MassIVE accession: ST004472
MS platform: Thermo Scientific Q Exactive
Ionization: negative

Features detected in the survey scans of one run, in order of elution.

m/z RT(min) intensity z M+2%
382.994 14.58 6.6e4 - -
120.016 14.61 3.9e5 - -
442.992 14.61 3.7e5 - -
598.954 14.61 3.3e5 - -
434.948 14.61 1.9e5 - -
524.994 14.61 1.7e5 - -
180.932 14.61 1.4e5 - -
227.005 14.61 1.4e5 - -
245.097 14.61 1.4e5 - -
283.028 14.61 1.3e5 - -
215.015 14.61 1.1e5 - -
156.005 14.61 9.4e4 - -
136.991 14.61 8.8e4 - -
166.983 14.63 3.5e5 - -
201.020 14.63 3.0e5 - -
343.001 14.63 2.9e5 - -
197.048 14.63 2.9e5 - -
516.951 14.63 2.6e5 - -
508.964 14.63 2.4e5 - -
425.004 14.63 2.1e5 - -
352.213 14.63 1.9e5 - -
265.074 14.63 1.7e5 - -
638.946 14.63 1.5e5 - -
267.090 14.63 1.4e5 - -
225.994 14.63 1.4e5 - -
381.009 14.63 1.3e5 - -
137.027 14.63 1.3e5 - -
507.007 14.63 1.2e5 - -
181.087 14.63 1.2e5 - -
282.057 14.63 1.2e5 - -
494.969 14.63 1.1e5 - -
557.952 14.63 1.1e5 - -
606.970 14.65 2.3e5 - -
672.970 14.65 2.3e5 - -
504.970 14.65 2.3e5 - -
590.967 14.65 2.2e5 - -
754.973 14.65 1.8e5 - -
268.041 14.65 1.4e5 - -
141.090 14.65 1.3e5 - -
82.003 14.65 1.2e5 - -
364.060 14.65 1.2e5 - -
720.950 14.65 1.2e5 - -
554.989 14.65 1.2e5 - -
99.037 14.65 1.2e5 - -
390.000 14.67 2.4e5 - -
198.975 14.67 1.7e5 - -
350.044 14.67 1.4e5 - -
524.966 14.67 1.3e5 - -
140.008 14.67 1.3e5 - -
836.976 14.67 1.1e5 - -
346.011 14.67 5.7e4 - -
140.797 14.67 5.2e4 - -
375.178 14.70 1.7e5 - -
918.978 14.70 1.5e5 - -
248.986 14.70 5.6e4 - -
223.057 14.70 5.3e4 - -
740.978 14.72 4.0e5 - -
512.986 14.72 3.7e5 - -
471.008 14.72 2.8e5 - -
565.967 14.72 2.5e5 - -
688.973 14.72 2.1e5 - -
344.811 14.72 1.8e5 - -
927.467 14.72 1.7e5 2 -
340.989 14.72 7.7e4 - -
589.010 14.72 6.6e4 - -
305.083 14.72 6.4e4 - -
362.981 14.74 3.4e5 - -
576.997 14.74 3.3e5 - -
729.974 14.74 2.1e5 - -
82.002 14.74 2.1e5 - -
576.972 14.74 1.8e5 - -
813.014 14.74 1.8e5 - -
203.032 14.74 1.7e5 - -
345.219 14.74 1.7e5 - -
212.090 14.74 1.5e5 - -
636.492 14.74 1.4e5 - -
633.978 14.74 1.4e5 - -
884.955 14.74 1.3e5 - -
330.999 14.74 8.5e4 - -
966.957 14.74 7.8e4 - -
313.171 14.74 7.1e4 - -
457.182 14.74 6.7e4 - -
803.960 14.77 2.9e5 - -
628.476 14.77 2.6e5 - -
915.486 14.77 2.5e5 - -
721.958 14.77 2.2e5 - -
763.462 14.77 1.5e5 2 -
388.272 14.77 1.5e5 - -
141.196 14.77 1.4e5 - -
635.991 14.79 4.0e5 - -
822.981 14.79 3.0e5 - -
647.971 14.79 2.7e5 - -
904.983 14.79 2.5e5 - -
802.952 14.79 1.9e5 - -
608.989 14.79 1.7e5 - -
141.042 14.79 1.7e5 - -
364.979 14.79 8.4e4 - -
710.982 14.79 6.8e4 - -
674.979 14.81 2.2e5 - -
140.981 14.81 2.1e5 - -
632.523 14.81 2.1e5 - -
996.987 14.81 1.6e5 - -
699.501 14.81 8.9e4 - -
140.979 14.81 7.6e4 - -
118.969 14.84 3.8e5 - -
967.965 14.84 2.2e5 - -
592.028 14.86 4.0e5 - -
885.964 14.86 2.5e5 - -
769.523 14.86 2.1e5 - -
224.999 14.86 2.0e5 - -
374.013 14.86 1.6e5 - -
551.447 14.88 3.9e5 - -
280.978 14.88 3.2e5 - -
444.984 14.88 2.3e5 - -
157.011 14.88 2.1e5 - -
427.300 14.88 6.4e4 - -
826.015 14.90 3.8e5 - -
792.483 14.90 3.6e5 - -
942.996 14.90 2.2e5 - -
586.998 14.90 9.5e4 - -
781.503 14.90 8.1e4 - -
741.004 14.93 4.0e5 - -
874.485 14.93 3.8e5 2 -
155.032 14.93 3.0e5 - -
717.017 14.93 2.6e5 - -
595.490 14.93 2.5e5 - -
691.185 14.93 2.1e5 - -
203.032 14.93 1.1e5 - -
305.101 14.93 7.6e4 - -
97.026 14.93 7.6e4 - -
72.072 14.93 6.7e4 - -
534.492 14.95 3.6e5 - -
785.515 14.95 3.6e5 - -
897.496 14.95 3.4e5 - -
82.003 14.95 2.5e5 - -
493.491 14.95 2.0e5 - -
511.025 14.95 1.8e5 - -
800.047 14.95 1.0e5 - -
675.037 14.95 9.2e4 - -
673.027 14.97 3.5e5 - -
956.487 14.97 3.3e5 - -
837.997 14.97 3.2e5 - -
662.009 14.97 3.0e5 - -
134.047 14.97 2.9e5 - -
701.022 14.97 2.5e5 - -
867.517 14.97 2.4e5 - -
826.516 14.97 2.1e5 - -
621.997 14.97 2.0e5 - -
318.068 14.97 1.9e5 - -
129.092 14.97 1.6e5 - -
933.528 14.97 1.0e5 - -
422.993 14.97 8.7e4 - -
95.025 14.97 8.7e4 - -
985.509 15.00 3.5e5 - -
619.019 15.00 3.0e5 - -
140.009 15.00 1.7e5 - -
374.006 15.00 1.7e5 - -
703.010 15.02 3.9e5 - -
633.541 15.02 3.5e5 - -
833.483 15.02 2.8e5 - -
494.994 15.02 2.5e5 - -
715.648 15.02 2.2e5 - -
810.523 15.02 2.1e5 - -
714.434 15.02 1.8e5 - -
803.961 15.02 1.1e5 - -
577.547 15.02 9.2e4 - -
85.595 15.02 8.4e4 - -
141.048 15.03 3.2e5 - -
826.015 15.03 3.0e5 - -
987.012 15.03 2.8e5 - -
101.060 15.03 2.7e5 - -
718.045 15.03 2.6e5 - -
908.016 15.03 2.2e5 - -
305.854 15.03 2.0e5 - -
140.910 15.03 1.6e5 - -
839.545 15.03 8.3e4 - -
534.994 15.03 8.1e4 - -
914.984 15.04 4.1e5 - -
962.550 15.04 2.3e5 2 -
292.011 15.04 1.9e5 - -
744.513 15.04 1.1e5 - -
226.027 15.05 2.1e5 - -
949.519 15.05 2.0e5 - -
113.993 15.05 1.1e5 - -
632.532 15.07 2.9e5 - -
621.008 15.07 2.4e5 - -
140.009 15.07 2.1e5 - -
646.018 15.08 3.2e5 - -
124.001 15.08 3.5e5 - -
921.548 15.08 2.9e5 - -
714.426 15.08 2.4e5 - -
908.517 15.08 1.9e5 - -
472.036 15.09 3.8e5 - -
744.011 15.09 3.6e5 - -
781.003 15.09 2.9e5 - -
140.987 15.09 2.3e5 - -
919.997 15.09 2.3e5 - -
687.521 15.09 1.8e5 - -
504.995 15.09 1.7e5 - -
292.003 15.09 1.6e5 - -
183.013 15.09 1.5e5 - -
223.917 15.09 7.1e4 - -
949.019 15.10 3.4e5 - -
616.997 15.10 3.3e5 - -
867.016 15.10 3.2e5 - -
878.997 15.10 2.2e5 - -
526.987 15.10 1.9e5 - -
209.999 15.10 1.8e5 - -
387.784 15.10 1.8e5 - -
375.178 15.10 8.7e4 - -
97.026 15.10 5.3e4 - -
703.011 15.11 3.4e5 2 -
915.485 15.11 3.0e5 - -
388.274 15.11 2.2e5 - -
469.707 15.11 9.3e4 - -
463.012 15.11 8.4e4 - -
140.992 15.12 4.0e5 - -
785.014 15.12 3.9e5 - -
933.027 15.12 3.7e5 - -
140.985 15.12 3.3e5 - -
731.012 15.12 3.0e5 - -
429.022 15.12 2.9e5 - -
863.005 15.12 2.7e5 - -
141.052 15.12 2.3e5 - -
892.528 15.12 2.0e5 - -
140.982 15.12 2.0e5 - -
141.050 15.12 1.9e5 - -
792.983 15.12 9.6e4 - -
996.987 15.12 9.5e4 - -
845.966 15.12 8.0e4 - -
838.496 15.12 7.7e4 - -
425.004 15.12 7.4e4 - -
141.048 15.13 2.9e5 - -
757.544 15.13 2.5e5 - -
813.014 15.13 1.8e5 - -
149.055 15.13 1.4e5 - -
404.003 15.13 7.2e4 - -
114.936 15.14 2.7e5 - -
804.462 15.14 9.4e4 - -
101.010 15.14 4.9e4 - -
545.972 15.15 4.0e5 - -
833.483 15.15 3.6e5 - -
942.998 15.15 1.6e5 - -
72.993 15.15 6.4e4 - -
751.480 15.16 2.6e5 - -
628.476 15.16 2.4e5 2 -
721.958 15.16 2.2e5 - -
967.966 15.16 1.8e5 - -
183.013 15.16 1.8e5 - -
140.009 15.16 1.4e5 - -
650.011 15.16 6.9e4 - -
860.994 15.17 4.0e5 - -
885.963 15.17 2.9e5 - -
512.986 15.17 2.9e5 2 -
803.961 15.17 2.7e5 - -
927.967 15.17 1.9e5 - -
265.016 15.17 1.8e5 - -
688.972 15.17 1.6e5 - -
141.054 15.17 1.6e5 - -
140.798 15.17 1.6e5 - -
140.837 15.17 1.4e5 - -
345.221 15.17 1.4e5 - -
845.463 15.17 1.4e5 - -
125.993 15.17 6.9e4 - -
524.995 15.17 6.5e4 - -
658.975 15.18 4.1e5 - -
141.041 15.18 3.3e5 - -
587.475 15.18 1.8e5 - -
227.086 15.18 1.7e5 - -
263.147 15.18 1.3e5 - -
493.491 15.18 1.2e5 - -
258.047 15.18 1.2e5 - -
639.956 15.18 1.1e5 - -
672.970 15.18 1.0e5 - -
141.063 15.18 8.8e4 - -
140.856 15.18 4.5e4 - -
553.987 15.19 3.6e5 2 -
504.970 15.19 3.0e5 - -
238.994 15.19 2.8e5 - -
82.003 15.19 2.2e5 - -
647.971 15.19 2.2e5 - -
740.978 15.19 2.2e5 - -
595.490 15.19 1.9e5 - -
442.992 15.19 1.5e5 - -
576.972 15.19 1.4e5 - -
565.968 15.19 1.4e5 - -
884.955 15.19 1.1e5 - -
729.973 15.19 1.0e5 - -
74.023 15.19 9.9e4 - -
340.989 15.19 6.3e4 - -
201.020 15.20 2.9e5 - -
299.006 15.20 2.2e5 - -
318.068 15.20 1.3e5 - -
180.931 15.20 1.2e5 - -
508.963 15.20 1.1e5 - -
557.952 15.20 4.9e4 - -
210.007 15.20 3.7e4 - -
390.000 15.21 3.5e5 - -
305.196 15.21 3.0e5 - -
200.054 15.21 2.3e5 - -
104.035 15.21 1.9e5 - -
105.038 15.21 1.9e5 - -
360.989 15.21 1.5e5 - -
606.970 15.21 1.4e5 2 -
352.212 15.21 1.3e5 - -
375.178 15.21 1.1e5 - -
262.876 15.21 1.1e5 - -
389.005 15.21 1.0e5 - -
203.032 15.21 8.5e4 - -
212.090 15.21 4.3e4 - -
248.997 15.21 4.2e4 - -
225.994 15.22 3.9e5 - -
307.997 15.22 3.4e5 - -
265.074 15.22 1.8e5 - -
224.999 15.22 1.4e5 - -
278.986 15.22 1.4e5 - -
98.975 15.22 1.3e5 - -
598.954 15.23 3.5e5 - -
180.037 15.23 3.4e5 - -
197.048 15.23 2.9e5 - -
118.051 15.23 2.0e5 - -
434.948 15.23 1.9e5 - -
100.009 15.23 1.6e5 - -
638.946 15.23 1.4e5 - -
142.012 15.23 1.1e5 - -
117.001 15.23 9.1e4 - -
101.006 15.23 8.4e4 - -
720.949 15.23 8.0e4 - -
622.914 15.23 7.6e4 - -
463.968 15.23 7.2e4 - -
137.027 15.23 1.6e5 - -
118.041 15.23 1.4e5 - -
227.004 15.23 1.1e5 - -
215.015 15.23 9.6e4 - -
245.097 15.23 9.2e4 - -
400.071 15.23 7.2e4 - -
138.987 15.23 6.7e4 - -
426.960 15.23 6.7e4 - -
136.040 15.23 4.5e4 - -
340.050 15.23 3.7e4 - -
166.983 15.24 3.6e5 - -
116.928 15.24 2.7e5 - -
185.076 15.24 1.6e5 - -
381.009 15.24 1.3e5 - -
181.086 15.24 1.2e5 - -
267.090 15.24 1.1e5 - -
99.037 15.24 1.1e5 - -
556.944 15.24 7.7e4 - -
704.918 15.24 6.6e4 - -
786.920 15.24 6.3e4 - -
346.010 15.24 6.0e4 - -
365.031 15.24 5.9e4 - -
681.458 15.24 5.0e4 - -
287.977 15.24 4.8e4 - -
147.946 15.25 2.3e5 - -
304.855 15.25 2.3e5 - -
516.950 15.25 2.0e5 - -
235.181 15.25 9.3e4 - -
119.059 15.25 7.5e4 - -
263.150 15.25 6.4e4 - -
105.989 15.26 4.0e5 - -
149.944 15.26 1.2e5 - -
156.998 15.26 1.2e5 - -
99.038 15.26 8.9e4 - -
344.812 15.26 6.1e4 - -
110.072 15.26 5.4e4 - -
140.839 15.26 4.5e4 - -
196.994 15.27 3.9e5 - -
260.998 15.27 2.3e5 - -
104.035 15.27 1.5e5 - -
106.041 15.27 1.4e5 - -
343.001 15.27 1.4e5 - -
109.040 15.27 8.8e4 - -
262.955 15.27 8.3e4 - -
137.036 15.27 6.3e4 - -
123.048 15.27 5.2e4 - -
178.983 15.27 5.2e4 - -
257.015 15.27 4.8e4 - -
283.023 15.27 4.5e4 - -
129.976 15.27 4.3e4 - -
141.061 15.27 4.2e4 - -
227.201 15.27 4.1e4 - -
258.986 15.28 1.8e5 - -
141.966 15.28 1.7e5 - -
242.994 15.28 8.1e4 - -
103.956 15.28 8.0e4 - -
494.969 15.28 7.9e4 - -
293.999 15.28 7.3e4 - -
344.958 15.28 6.0e4 - -
93.046 15.28 5.9e4 - -
130.060 15.28 5.3e4 - -
198.975 15.28 4.6e4 - -
143.071 15.28 4.6e4 - -
250.145 15.28 4.0e4 - -
136.052 15.28 3.8e4 - -
131.044 15.28 3.7e4 - -
352.945 15.29 2.5e5 - -
101.981 15.29 1.5e5 - -
388.021 15.29 6.6e4 - -
188.939 15.29 6.1e4 - -
